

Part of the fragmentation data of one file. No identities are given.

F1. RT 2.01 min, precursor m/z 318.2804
{mz:103.0542; int:11 / mz:105.0699; int:94 / mz:107.0855; int:72 / mz:109.1012; int:53 / mz:117.0699; int:42 / mz:118.0778; int:10 / mz:119.0856; int:64 / mz:121.1012; int:35 / mz:123.1168; int:25 / mz:129.0699; int:17 / mz:130.0782; int:9 / mz:131.0856; int:43 / mz:133.1012; int:51 / mz:135.1169; int:100 / mz:143.0856; int:20 / mz:144.0934; int:16 / mz:145.1013; int:32 / mz:147.1169; int:56}
